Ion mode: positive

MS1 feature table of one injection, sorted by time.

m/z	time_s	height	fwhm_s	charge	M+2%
511.493	1014	6.7e1	5	-	-
714.601	1014	6.3e1	4	-	-
514.434	1014	6.3e1	7	-	-
732.566	1014	5.3e1	7	-	-
377.311	1014	5.2e1	6	-	-
864.283	1014	3.4e1	4	-	-
704.712	1014	3.3e1	7	-	-
358.269	1014	3.2e1	8	-	-
443.337	1015	9.5e1	17	-	-
850.262	1015	9.3e1	6	1	79
471.376	1015	6.6e1	6	-	-
489.340	1015	5.3e1	4	-	-
725.604	1015	4.1e1	5	-	-
620.612	1015	1.1e2	7	-	-
647.589	1015	8.6e1	5	-	-
664.657	1015	7.7e1	2	-	-
217.108	1015	7.0e1	12	-	-
595.502	1015	6.4e1	12	-	-
407.339	1015	6.2e1	8	-	-
595.606	1015	5.8e1	8	-	-
610.522	1015	5.2e1	6	-	-
420.362	1015	4.7e1	5	-	-
425.220	1015	3.8e1	6	-	-
934.714	1015	3.4e1	5	-	-
786.623	1015	3.4e1	4	-	-
382.336	1015	3.2e1	4	-	-
574.527	1016	9.5e1	11	-	-
273.170	1016	8.9e1	12	-	-
597.515	1016	8.1e1	4	-	-
649.604	1016	7.1e1	2	-	-
369.320	1016	5.5e1	7	-	-
688.534	1016	5.3e1	3	-	-
510.400	1016	4.2e1	2	-	-
349.294	1016	3.8e1	4	-	-
427.391	1016	3.6e1	6	-	-
626.210	1016	3.2e1	4	-	-
561.488	1016	1.0e2	5	-	-
559.481	1016	8.9e1	4	-	-
610.617	1016	8.8e1	4	-	-
690.682	1016	5.9e1	9	-	-
557.106	1016	4.5e1	4	-	-
666.695	1016	4.2e1	6	-	-
758.596	1016	3.9e1	9	-	-
431.347	1016	3.8e1	4	-	-
229.143	1016	3.3e1	6	-	-
659.525	1017	9.6e1	2	-	-
380.328	1017	8.1e1	9	-	-
450.399	1017	7.4e1	4	-	-
433.362	1017	5.2e1	5	-	-
519.142	1017	4.9e1	6	-	-
751.511	1017	4.5e1	7	-	-
658.645	1017	4.3e1	5	-	-
352.305	1017	4.0e1	11	-	-
363.300	1017	3.3e1	3	-	-
550.187	1017	9.1e1	6	1	-
435.364	1017	6.8e1	5	-	-
405.315	1017	6.2e1	4	-	-
674.664	1017	6.2e1	7	-	-
368.308	1017	6.0e1	3	-	-
541.148	1017	6.0e1	5	-	-
426.392	1017	4.4e1	4	-	-
384.358	1017	3.6e1	3	-	-
540.165	1018	9.4e1	5	-	-
503.428	1018	9.3e1	7	-	-
575.526	1018	9.1e1	6	-	-
671.576	1018	8.2e1	9	-	-
448.379	1018	5.7e1	5	-	-
514.535	1018	3.4e1	3	-	-
555.572	1018	3.3e1	10	-	-
568.486	1018	1.1e2	3	-	-
534.495	1018	1.1e2	17	-	-
660.647	1018	7.6e1	11	-	-
652.674	1018	5.2e1	7	-	-
215.130	1018	4.3e1	14	-	-
322.295	1018	4.1e1	5	-	-
659.537	1019	1.1e2	6	-	-
789.474	1019	9.5e1	4	-	-
641.546	1019	8.3e1	5	-	-
392.296	1019	8.1e1	7	-	-
399.308	1019	7.1e1	3	-	-
406.340	1019	3.6e1	3	-	-
778.553	1019	9.8e1	4	-	-
465.405	1019	8.6e1	4	-	-
599.512	1019	8.3e1	6	-	-
743.441	1019	7.6e1	3	-	-
501.409	1019	7.6e1	7	-	-
492.450	1019	7.1e1	5	-	-
638.648	1019	6.6e1	4	-	-
488.410	1019	6.6e1	4	-	-
402.292	1019	5.3e1	5	-	-
668.609	1019	5.0e1	4	-	-
526.545	1020	5.7e1	4	-	-
581.479	1020	5.6e1	7	-	-
395.337	1020	5.0e1	5	-	-
558.491	1020	9.7e1	3	-	-
609.607	1020	6.1e1	4	-	-
367.311	1020	5.6e1	8	-	-
427.401	1020	3.5e1	4	-	-
906.742	1020	3.0e1	3	-	-
510.490	1021	1.0e2	4	-	-
354.291	1021	5.7e1	5	-	-
470.469	1021	4.9e1	3	-	-
716.235	1021	6.9e1	2	-	-
610.630	1021	6.7e1	8	-	-
472.376	1021	4.2e1	4	-	-
684.586	1022	1.0e2	9	-	-
701.584	1022	8.2e1	4	-	-
553.553	1022	7.9e1	4	-	-
474.380	1022	5.5e1	3	-	-
707.507	1022	5.2e1	4	-	-
533.477	1022	1.1e2	19	-	-
447.359	1022	1.1e2	25	-	-
477.411	1022	1.0e2	5	-	-
509.468	1022	9.8e1	4	-	-
488.402	1022	9.1e1	3	-	-
662.653	1022	8.9e1	7	-	-
593.584	1022	8.4e1	8	-	-
658.631	1022	7.1e1	6	-	-
497.477	1022	6.9e1	5	-	-
788.613	1022	6.7e1	9	-	-
433.357	1022	5.8e1	16	-	-
511.403	1022	4.2e1	4	-	-
379.310	1023	1.1e2	6	-	-
507.463	1023	1.1e2	20	-	-
513.421	1023	1.0e2	8	-	-
481.439	1023	1.0e2	8	-	-
568.589	1023	9.9e1	5	-	-
540.541	1023	9.7e1	6	-	-
616.475	1023	9.2e1	10	-	-
423.354	1023	9.2e1	12	-	-
577.541	1023	9.1e1	3	-	-
581.590	1023	7.1e1	5	-	-
250.181	1023	6.4e1	4	-	-
403.301	1023	6.4e1	10	-	-
460.367	1023	6.1e1	5	-	-
553.445	1023	6.0e1	6	-	-
717.558	1023	5.7e1	7	-	-
498.497	1023	5.6e1	9	-	-
695.580	1023	4.7e1	12	-	-
523.393	1023	4.1e1	3	-	-
473.372	1023	1.1e2	14	-	-
463.399	1023	1.1e2	24	-	-
650.649	1023	1.0e2	4	-	-
568.478	1023	9.6e1	6	-	-
541.454	1023	9.5e1	14	-	-
406.339	1023	8.9e1	4	-	-
518.461	1023	8.2e1	6	-	-
744.595	1023	8.1e1	4	1	-
322.312	1023	7.7e1	3	-	-
384.353	1023	7.2e1	6	-	-
226.182	1023	6.8e1	3	-	-
514.428	1023	6.5e1	7	-	-
433.349	1023	6.4e1	5	-	-
740.628	1023	6.2e1	3	-	-
431.334	1023	6.2e1	5	-	-
688.670	1023	6.1e1	11	-	-
444.351	1023	5.4e1	12	-	-
458.362	1023	4.9e1	6	-	-
713.606	1023	4.7e1	5	-	-
266.174	1023	4.5e1	2	-	-
761.593	1023	4.2e1	6	-	-
493.443	1024	1.0e2	26	-	-
613.511	1024	1.0e2	8	-	-
478.429	1024	9.4e1	10	-	-
511.495	1024	8.3e1	14	-	-
352.314	1024	7.0e1	3	-	-
512.521	1024	6.5e1	11	-	-
682.594	1024	6.4e1	4	-	-
725.614	1024	6.2e1	4	-	-
474.397	1024	5.8e1	2	-	-
694.575	1024	5.0e1	7	-	-
611.631	1024	4.9e1	7	-	-
832.646	1024	4.6e1	7	-	-
510.382	1024	4.1e1	4	-	-
922.724	1024	3.9e1	4	-	-
382.337	1024	3.7e1	7	-	-
700.570	1024	1.1e2	6	-	-
602.558	1024	1.1e2	11	-	-
664.664	1024	9.2e1	4	-	-
530.449	1024	9.1e1	7	-	-
476.409	1024	8.7e1	4	-	-
380.331	1024	8.5e1	8	-	-
425.377	1024	7.9e1	23	-	-
703.560	1024	7.7e1	8	-	-
422.370	1024	6.5e1	5	-	-
733.577	1024	5.9e1	5	-	-
367.316	1024	5.9e1	4	-	-
730.575	1024	5.2e1	5	-	-
706.715	1024	5.0e1	5	-	-
791.606	1024	5.0e1	5	-	-
807.619	1024	3.2e1	4	-	-
746.576	1025	1.0e2	21	-	-
393.323	1025	9.9e1	4	-	-
555.461	1025	9.3e1	5	-	-
515.424	1025	9.2e1	13	-	-
509.482	1025	9.0e1	3	-	-
464.403	1025	8.2e1	6	-	-
336.304	1025	6.2e1	5	-	-
738.630	1025	6.1e1	5	-	-
479.427	1025	1.1e2	38	-	-
449.384	1025	1.1e2	50	-	-
597.513	1025	9.7e1	7	-	-
411.364	1025	9.4e1	17	-	-
644.607	1025	9.2e1	8	-	-
553.546	1025	9.1e1	5	-	-
515.431	1025	8.9e1	21	-	-
575.527	1025	8.8e1	5	-	-
435.371	1025	8.5e1	24	-	-
674.651	1025	8.0e1	9	-	-
467.434	1025	7.4e1	6	-	-
383.334	1025	6.8e1	15	-	-
397.346	1025	6.7e1	6	-	-
583.598	1025	5.7e1	9	-	-
921.729	1025	5.2e1	8	-	-
775.604	1025	3.1e1	3	-	-
379.307	1026	1.1e2	26	-	-
603.542	1026	1.1e2	4	-	-
492.439	1026	9.4e1	4	-	-
495.460	1026	9.3e1	6	-	-
476.416	1026	9.2e1	6	-	-
660.509	1026	8.5e1	2	-	-
408.362	1026	7.6e1	9	-	-
621.619	1026	7.2e1	5	-	-
717.562	1026	6.2e1	5	-	-
434.369	1026	6.2e1	3	-	-
421.356	1026	5.8e1	10	-	-
377.309	1026	4.7e1	4	-	-
624.214	1026	3.8e1	5	-	-
785.638	1026	3.3e1	4	-	-
466.422	1026	1.1e2	5	-	-
532.473	1026	1.0e2	2	-	-
439.391	1026	9.9e1	14	-	-
411.357	1026	8.3e1	15	-	-
671.564	1026	7.6e1	3	-	-
381.325	1026	7.5e1	27	-	-
354.287	1026	6.4e1	6	-	-
751.534	1026	5.7e1	4	-	-
322.295	1026	5.6e1	6	-	-
427.387	1026	5.1e1	8	-	-
621.429	1026	5.0e1	14	-	-
251.186	1026	3.3e1	3	-	-
540.442	1027	1.0e2	8	-	-
518.449	1027	9.9e1	4	-	-
467.423	1027	8.5e1	3	-	-
660.649	1027	8.0e1	5	-	-
726.619	1027	7.9e1	4	-	-
712.612	1027	7.8e1	5	-	-
368.312	1027	6.7e1	6	-	-
533.373	1027	7.8e1	6	-	-
798.658	1027	3.3e1	5	-	-
542.574	1027	2.9e1	2	-	-
499.407	1028	1.1e2	25	-	-
627.543	1028	1.0e2	16	-	-
593.578	1028	9.4e1	6	-	-
450.401	1028	8.3e1	14	-	-
395.338	1028	7.9e1	3	-	-
644.510	1028	7.9e1	3	-	-
756.640	1028	6.1e1	9	-	-
675.524	1028	5.0e1	7	-	-
382.331	1028	4.3e1	2	-	-
616.580	1028	1.1e2	16	-	-
659.538	1028	1.1e2	9	-	-
451.395	1028	1.1e2	30	-	-
642.565	1028	1.0e2	5	-	-
626.548	1028	9.7e1	5	-	-
437.383	1028	9.3e1	7	-	-
436.387	1028	7.8e1	10	-	-
623.620	1028	7.1e1	2	-	-
448.378	1028	6.3e1	4	-	-
554.443	1028	6.2e1	4	-	-
709.593	1028	5.8e1	4	-	-
733.560	1028	5.1e1	3	-	-
498.507	1028	4.7e1	6	-	-
349.298	1028	3.8e1	2	-	-
103.958	1028	3.6e1	18	-	-
273.166	1029	1.1e2	4	-	-
583.500	1029	9.1e1	6	-	-
655.556	1029	8.8e1	4	-	-
474.388	1029	6.9e1	6	-	-
747.587	1029	5.7e1	4	-	-
758.610	1029	4.7e1	3	-	-
443.340	1029	9.9e1	9	-	-
728.599	1029	9.3e1	4	-	-
624.631	1029	9.3e1	4	-	-
539.429	1029	6.8e1	4	-	-
689.534	1029	6.7e1	4	-	-
392.307	1029	6.2e1	9	-	-
715.595	1029	5.7e1	5	-	-
693.504	1029	4.9e1	3	-	-
442.428	1029	3.2e1	4	-	-
495.453	1030	1.1e2	7	-	-
415.304	1030	1.1e2	56	-	-
501.403	1030	9.9e1	8	-	-
544.472	1030	9.5e1	6	-	-
547.497	1030	9.4e1	4	-	-
504.444	1030	8.9e1	13	-	-
716.568	1030	7.5e1	4	-	-
682.593	1030	6.1e1	5	-	-
668.614	1030	5.9e1	4	-	-
413.276	1030	5.9e1	4	-	-
336.299	1030	5.7e1	4	-	-
409.357	1030	5.4e1	15	-	-
569.592	1030	4.8e1	5	-	-
467.355	1030	4.3e1	4	-	-
406.335	1030	4.0e1	4	-	-
539.529	1031	9.7e1	21	-	-
581.577	1031	9.6e1	17	-	-
447.366	1031	9.3e1	22	-	-
525.420	1031	6.8e1	5	-	-
661.637	1031	6.7e1	9	-	-
682.612	1031	6.1e1	5	-	-
354.290	1031	6.1e1	9	-	-
433.358	1031	5.9e1	4	-	-
661.483	1031	5.2e1	3	-	-
291.256	1031	5.1e1	11	-	-
479.421	1031	1.1e2	5	-	-
443.336	1031	9.8e1	12	-	-
439.383	1031	9.8e1	5	-	-
492.446	1031	9.6e1	4	-	-
662.660	1031	9.5e1	3	-	-
394.343	1031	9.5e1	21	-	-
405.321	1031	9.2e1	38	-	-
703.555	1031	9.0e1	4	-	-
567.467	1031	7.0e1	6	-	-
102.091	1031	6.7e1	14	-	-
692.702	1031	5.0e1	5	-	-
702.691	1031	4.6e1	10	-	-
149.025	1031	4.6e1	21	-	-
398.365	1031	4.5e1	8	-	-
518.467	1032	8.7e1	4	-	-
446.337	1032	7.3e1	4	-	-
611.185	1032	5.7e1	4	-	-
583.605	1032	5.5e1	8	-	-
472.383	1032	5.2e1	8	-	-
677.678	1032	4.7e1	6	-	-
834.633	1032	4.3e1	3	-	-
554.559	1032	1.1e2	12	-	-
273.170	1032	9.8e1	9	-	-
481.442	1032	9.5e1	7	-	-
629.544	1032	9.3e1	6	-	-
575.527	1032	9.3e1	5	-	-
499.402	1032	9.3e1	8	-	-
641.554	1032	8.5e1	5	-	-
399.321	1032	8.4e1	4	-	-
683.578	1032	6.4e1	8	-	-
509.481	1033	9.6e1	3	-	-
660.647	1033	9.0e1	4	-	-
541.447	1033	8.1e1	7	-	-
533.365	1033	6.2e1	7	-	-
352.309	1033	4.5e1	4	-	-
431.336	1033	4.4e1	4	-	-
416.310	1033	4.1e1	5	-	-
640.569	1033	1.1e2	4	-	-
523.495	1033	1.1e2	7	-	-
429.320	1033	1.0e2	12	1	-
408.362	1033	8.8e1	8	-	-
581.587	1033	7.7e1	4	-	-
660.506	1033	6.1e1	7	-	-
790.608	1033	5.5e1	3	-	-
749.577	1033	5.2e1	4	-	-
584.616	1033	3.8e1	8	-	-
741.610	1033	3.5e1	3	-	-
610.627	1034	1.1e2	11	1	-
746.567	1034	8.8e1	10	-	-
559.500	1034	8.3e1	7	-	-
568.469	1034	8.2e1	3	-	-
486.401	1034	7.3e1	14	-	-
609.516	1034	6.4e1	3	-	-
527.537	1034	4.1e1	6	-	-
393.317	1034	9.1e1	13	-	-
417.319	1034	8.6e1	23	-	-
668.582	1034	7.4e1	4	-	-
654.578	1034	7.4e1	6	-	-
672.643	1034	7.4e1	11	-	-
436.380	1034	7.1e1	9	-	-
665.657	1034	5.2e1	6	-	-
368.314	1034	5.1e1	4	-	-
251.185	1034	2.9e1	4	-	-
642.577	1035	1.0e2	4	-	-
700.579	1035	1.0e2	5	-	-
626.563	1035	1.0e2	11	-	-
478.426	1035	9.5e1	8	-	-
407.337	1035	8.8e1	25	-	-
498.498	1035	6.5e1	14	-	-
570.596	1035	5.4e1	3	-	-
647.638	1035	5.2e1	4	-	-
731.589	1035	5.0e1	4	-	-
677.501	1035	3.8e1	8	-	-
430.332	1035	3.6e1	5	-	-
514.533	1035	3.3e1	4	-	-
521.483	1035	1.1e2	4	-	-
533.479	1035	1.0e2	6	-	-
583.487	1035	9.7e1	8	-	-
621.607	1035	9.3e1	5	-	-
597.499	1035	9.2e1	7	-	-
439.392	1035	9.1e1	6	-	-
448.384	1035	6.7e1	17	-	-
369.317	1035	5.5e1	13	-	-
418.331	1035	4.5e1	3	-	-
492.440	1036	1.0e2	4	-	-
